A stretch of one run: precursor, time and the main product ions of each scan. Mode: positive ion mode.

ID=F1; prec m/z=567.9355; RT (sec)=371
# m/z	relative abundance
567.939	100
129.102	8
385.292	5
257.197	3
340.259	3
559.431	2
385.794	2
338.305	2
558.934	2
559.928	1
453.345	1
561.939	1
441.834	1
130.105	1
513.386	1
376.780	1
503.893	1
386.295	1
341.262	1
312.191	1
378.962	1
442.337	1
116.070	1
562.443	1
427.825	1

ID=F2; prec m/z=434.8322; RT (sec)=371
# m/z	relative abundance
434.834	100
279.170	82
129.102	50
374.962	47
375.296	30
269.186	29
128.106	24
385.293	20
425.828	19
166.086	19
378.962	18
379.297	16
340.260	16
156.101	13
280.173	13
257.197	13
426.328	10
385.794	8
368.959	7
173.128	6
270.189	6
227.175	5
107.048	5
369.288	5
147.113	5
310.274	5
374.290	5
386.294	5
130.086	5
403.302	5
95.084	5
433.306	4
275.208	4
116.069	4
369.953	4
373.953	4

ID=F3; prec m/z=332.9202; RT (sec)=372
# m/z	relative abundance
129.102	100
332.924	52
327.248	52
325.915	33
326.250	31
275.207	22
331.165	19
327.916	17
321.245	17
147.113	17
257.197	16
260.198	16
171.150	14
95.084	13
115.086	12
243.182	12
319.912	11
148.075	11
312.733	11
323.244	11
130.085	11
109.100	11
326.213	10
320.246	9
314.728	9
324.291	8
185.165	8
195.149	8
328.251	7
326.917	7

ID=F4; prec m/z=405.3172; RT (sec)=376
# m/z	relative abundance
340.259	100
142.086	80
114.090	75
227.175	55
199.181	40
405.321	38
343.282	34
156.101	33
128.106	26
100.111	24
129.102	19
341.262	18
354.275	14
269.185	12
292.237	12
370.290	12
374.290	10
378.962	10
230.198	8
228.179	8
379.295	8
344.285	7
378.287	7
375.296	7
385.292	7
374.960	7
143.089	6
210.149	6
200.182	5
326.254	5
292.736	5
116.070	5
193.061	4
257.197	4
357.296	4
241.191	4

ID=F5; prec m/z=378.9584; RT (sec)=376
# m/z	relative abundance
374.962	100
378.962	80
375.296	77
129.102	26
368.958	20
369.291	18
375.965	10
372.959	9
294.893	8
373.290	8
376.780	8
257.197	7
370.287	5
377.281	4
295.227	4

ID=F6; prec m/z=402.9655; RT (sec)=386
# m/z	relative abundance
402.969	100
398.969	22
399.303	21
374.290	16
129.101	13
396.965	11
397.298	10
378.961	8
340.259	6
374.959	6
379.294	6
385.292	5
378.285	5
393.299	4
370.290	4
392.966	4
391.290	4
318.900	3
227.175	3
399.971	3
257.199	3
95.084	3
382.959	3
400.298	3
375.289	2
373.953	2
142.086	2
319.235	2

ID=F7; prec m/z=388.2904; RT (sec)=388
# m/z	relative abundance
388.294	100
129.101	51
175.108	37
214.144	20
384.290	16
382.288	15
220.089	15
374.290	15
186.149	14
378.282	13
257.196	12
386.292	11
384.956	11
385.291	11
365.953	10
281.117	10
205.100	10
294.895	9
97.100	9
370.287	8
253.156	8
308.974	8
263.104	8
324.289	8
148.061	7

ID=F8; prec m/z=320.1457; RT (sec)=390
# m/z	relative abundance
131.048	100
129.102	32
145.064	26
107.048	15
173.060	12
149.059	9
132.052	9
95.084	6
148.075	6
117.070	5
208.096	5
146.067	4
114.090	4

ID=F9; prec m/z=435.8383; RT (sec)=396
# m/z	relative abundance
435.841	100
129.101	30
426.836	14
257.197	11
427.336	9
275.208	7
147.113	6
312.290	5
374.289	4
385.291	4
373.954	4
403.302	3
174.055	3
130.085	3
101.106	3
378.290	3
266.201	3
427.834	3
322.744	2
324.290	2
432.837	2
433.311	2
188.070	2
240.171	2
369.953	2
370.287	2
384.286	2
243.181	2
294.281	2
406.298	2
360.141	1
368.950	1
434.306	1
378.961	1
404.304	1
418.324	1

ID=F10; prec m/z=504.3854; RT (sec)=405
# m/z	relative abundance
340.260	100
227.176	27
326.243	21
341.262	20
129.101	16
439.327	16
199.180	15
116.070	14
453.346	13
142.086	10
504.389	8
213.160	8
148.059	6
114.089	6
130.049	5
327.247	5
440.332	4
185.163	4

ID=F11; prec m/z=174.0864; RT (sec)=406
# m/z	relative abundance
128.049	100
144.044	92
132.044	81
130.064	73
118.064	51
104.048	34
159.068	32
116.048	25
146.059	25
129.046	22
117.055	18
103.053	10
145.047	10
119.067	8
117.070	7
97.992	6
105.033	6
116.004	6
133.047	5
143.074	5
130.038	5
127.050	4
147.062	4
118.041	4
131.069	4

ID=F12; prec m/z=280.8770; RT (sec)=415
# m/z	relative abundance
220.088	100
129.102	61
205.101	23
257.197	23
221.092	23
235.111	20
95.085	12
192.094	10
115.085	8
203.085	8
236.115	6
109.100	6
263.107	5
240.170	5
278.889	5
222.159	4
130.104	4

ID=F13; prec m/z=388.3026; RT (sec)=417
# m/z	relative abundance
388.306	100
385.292	18
382.302	10
129.101	10
385.794	8
277.155	7
376.779	4
188.143	4
294.892	3
382.968	3
386.296	3
257.197	3
273.160	2
374.290	2
295.226	2
377.280	2
95.084	2
245.165	1
383.298	1
278.158	1
366.337	1
384.301	1
369.950	1
289.216	1
376.960	1
364.947	1
368.280	1
363.948	1
374.957	1

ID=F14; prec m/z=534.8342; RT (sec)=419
# m/z	relative abundance
187.107	100
534.839	86
329.182	66
116.069	41
129.102	38
213.160	34
185.165	21
428.251	17
330.186	17
188.111	13
340.258	13
442.287	12
532.317	12
213.121	12
443.985	11
258.144	10
120.065	10
415.252	9
441.789	9
148.059	8
371.791	8
533.002	8
130.049	8
144.044	8
428.760	8
324.292	8
341.263	8
519.335	8
174.054	8
397.242	8
521.997	8
378.250	8
227.179	7
532.348	7
144.080	7
438.301	7

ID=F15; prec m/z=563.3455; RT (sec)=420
# m/z	relative abundance
560.929	100
213.123	89
233.163	75
116.070	69
561.432	52
187.106	50
129.102	48
329.183	48
120.080	42
270.182	32
388.306	29
258.144	25
148.060	24
147.112	23
403.271	23
383.267	22
257.200	22
448.845	22
388.255	22
435.293	21
384.306	20
554.927	18
374.291	18
491.840	18
534.328	17
340.261	17
383.968	17
220.089	16
261.158	16
324.289	16
560.964	16
213.161	15
560.709	15
385.292	15

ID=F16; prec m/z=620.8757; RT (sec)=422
# m/z	relative abundance
187.107	100
116.070	75
620.879	75
136.075	51
329.180	48
574.943	39
173.093	33
129.101	33
213.161	32
272.159	25
376.223	24
213.124	23
147.078	21
258.143	18
597.889	17
617.945	17
277.154	16
575.453	16
580.935	16
428.244	16
528.333	15
330.185	15
567.940	15
498.328	15
618.936	14
616.942	14
602.951	13
553.927	13
561.932	13
245.187	13
618.452	12
477.842	12
567.442	12
599.930	12
617.440	12
600.941	12

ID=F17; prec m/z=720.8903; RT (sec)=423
# m/z	relative abundance
129.102	100
157.097	71
243.134	70
720.895	48
215.139	31
270.181	28
681.875	24
681.618	21
399.223	19
682.120	17
682.372	17
183.148	16
244.137	11
211.145	10
575.448	9
130.104	8
574.948	7
116.069	7
512.308	7
441.297	6
356.219	6
225.161	6
147.113	5
312.190	4
213.123	4
197.130	4
260.195	4
286.139	4

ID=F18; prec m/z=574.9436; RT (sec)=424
# m/z	relative abundance
574.948	100
213.123	25
116.069	18
129.101	16
297.157	8
378.287	8
304.154	5
192.083	4
367.148	4
339.153	3
560.933	3
566.438	3
572.304	3
366.336	3
385.293	3
148.058	3
566.962	3
257.198	2
566.936	2
214.127	2
570.343	2
561.939	2
434.827	2
301.151	2
166.086	2
554.429	2
101.105	2
173.127	2
554.926	2
298.163	2
555.424	2
573.047	2
129.071	2
565.938	2
369.771	2
243.181	2

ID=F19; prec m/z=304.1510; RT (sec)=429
# m/z	relative abundance
129.069	100
133.064	26
129.101	24
115.053	16
157.064	11
128.061	10
95.084	10
130.073	10
132.080	9
105.069	5
109.100	5

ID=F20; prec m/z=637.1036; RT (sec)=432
# m/z	relative abundance
320.126	100
634.454	31
267.134	21
116.070	17
635.456	17
304.153	15
321.130	12
213.123	9
574.946	8
634.953	7
575.951	7
275.209	7
319.167	6
466.233	6
580.929	5
560.932	5
120.081	5
120.065	5
305.157	5
218.117	5
575.445	5
632.444	5
322.165	5
632.947	4
484.246	4
569.447	4
554.423	4
634.908	4
129.068	4

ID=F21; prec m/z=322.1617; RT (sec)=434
# m/z	relative abundance
129.069	100
133.064	26
157.065	14
115.053	12
130.072	11
128.061	7
132.080	7
175.076	5
192.102	5

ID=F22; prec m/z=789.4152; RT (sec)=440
# m/z	relative abundance
528.245	100
546.255	95
429.177	68
659.342	43
785.410	31
529.247	30
547.261	29
217.082	26
243.135	22
189.087	21
447.184	21
516.251	19
498.234	19
784.412	18
213.124	17
430.190	16
517.247	15
214.120	14
116.072	14
331.124	12
399.224	11
660.346	11
159.092	10
245.185	10
445.300	10
400.191	9
787.410	9
543.280	9
567.937	9
553.925	9
383.172	8
548.256	8
634.958	8
412.182	8
401.182	8
215.137	8

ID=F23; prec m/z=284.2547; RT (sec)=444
# m/z	relative abundance
192.093	100
220.088	89
191.086	74
167.060	69
129.101	43
95.084	38
203.086	32
202.078	26
193.097	21
221.092	19
135.116	16
238.097	15
204.091	15
121.100	14
109.100	14
107.084	13
185.071	13
140.048	11
123.116	11
195.055	11
97.100	9
205.099	9
213.067	8
119.084	7
168.062	7
190.078	7
219.082	6
235.111	6
142.042	6
155.060	6
206.104	6
111.081	6
115.054	6
175.148	5
131.083	5
112.074	5

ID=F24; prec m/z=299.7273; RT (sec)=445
# m/z	relative abundance
144.081	100
257.165	83
172.076	57
240.139	38
201.103	34
129.101	27
198.091	25
197.084	21
258.168	16
173.107	12
184.076	11
215.118	10
159.091	8
95.083	8
241.143	8
145.083	6
173.080	6
170.097	6
202.105	5
212.143	4
112.075	4
130.065	4

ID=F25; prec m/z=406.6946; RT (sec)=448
# m/z	relative abundance
406.698	100
350.155	28
189.159	19
350.658	13
130.064	11
397.693	9
384.685	9
327.152	6
328.144	6
385.186	6
190.123	6
398.192	5
341.151	5
284.114	5
171.150	4
351.159	4
262.102	4
305.141	4
129.102	3
293.121	3
327.654	3
385.690	2
398.695	2
218.117	2
375.677	2
323.102	2
376.183	2
341.653	2
190.164	2
381.086	2
306.131	2
314.148	2
240.088	1
170.058	1
318.150	1
285.116	1

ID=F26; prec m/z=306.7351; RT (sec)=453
# m/z	relative abundance
129.101	100
275.207	46
95.084	22
293.128	21
257.198	18
219.080	15
130.085	15
147.112	14
203.086	11
109.100	10
144.044	10
191.086	10
250.074	9
266.202	9
258.182	8
265.088	7
306.739	7
130.103	7
123.115	7
134.955	6
136.972	6
101.107	6
115.054	5
297.732	5
121.101	5
115.085	5
187.039	5
266.703	4
243.183	4
276.213	4

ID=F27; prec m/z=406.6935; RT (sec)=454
# m/z	relative abundance
189.160	100
406.697	85
129.102	33
190.122	31
350.156	22
171.149	16
190.162	16
218.119	14
350.658	12
388.262	11
385.289	8
191.126	7
257.196	7
97.099	6
397.693	6
398.277	6
188.143	6
128.105	6
327.150	5
341.149	5
212.177	5
130.064	5
319.165	5
95.084	5
116.069	5
219.123	5
134.980	5
385.186	5
383.965	4
265.085	4

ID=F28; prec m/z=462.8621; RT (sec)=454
# m/z	relative abundance
129.102	100
462.863	57
249.092	46
122.080	39
446.310	34
257.199	31
453.860	27
324.290	26
448.309	22
457.320	20
221.094	20
430.981	19
452.989	18
144.079	18
456.310	17
458.985	17
459.961	16
459.661	16
460.307	16
310.279	16
130.085	16
459.317	15
378.964	15
450.302	15
459.272	15
453.315	15
144.044	14
109.099	14
430.303	14
294.277	14
459.991	14
447.319	13
448.962	13

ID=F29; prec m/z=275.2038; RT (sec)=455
# m/z	relative abundance
129.101	100
115.054	79
105.068	56
212.176	42
103.052	37
109.075	31
144.079	31
130.086	30
197.127	30
192.109	28
214.218	27
169.133	27
154.072	25
96.084	25
95.085	24
109.098	23
115.086	23
110.068	21
113.962	20
143.091	20
194.992	20
98.058	20
117.917	20
150.998	20
206.097	20
98.076	19
166.064	18
174.113	18
174.099	18
222.160	18
120.066	17
152.939	17
161.060	17
179.119	17
168.080	16
181.095	16

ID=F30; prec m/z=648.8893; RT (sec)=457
# m/z	relative abundance
328.187	100
329.183	79
441.271	76
300.192	34
187.108	32
554.355	24
129.102	22
428.251	20
642.382	13
442.274	12
211.107	11
563.347	9
330.186	8
172.097	8
258.144	7
229.118	7
639.890	7
555.359	7
301.195	7
648.891	6
563.849	6
298.176	5
643.385	5
429.254	5
640.392	5
541.337	5
215.138	5
282.182	4
116.070	4
270.181	4

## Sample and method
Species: Photorhabdus or Xenorhabdus
MS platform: impact
Preparation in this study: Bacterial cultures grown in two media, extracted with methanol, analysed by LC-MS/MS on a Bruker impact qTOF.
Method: Bruker impact qTOF LC-MS/MS
Material: bacterial culture extract
Extract: methanol
Dataset: PhotoXeno Thai screen
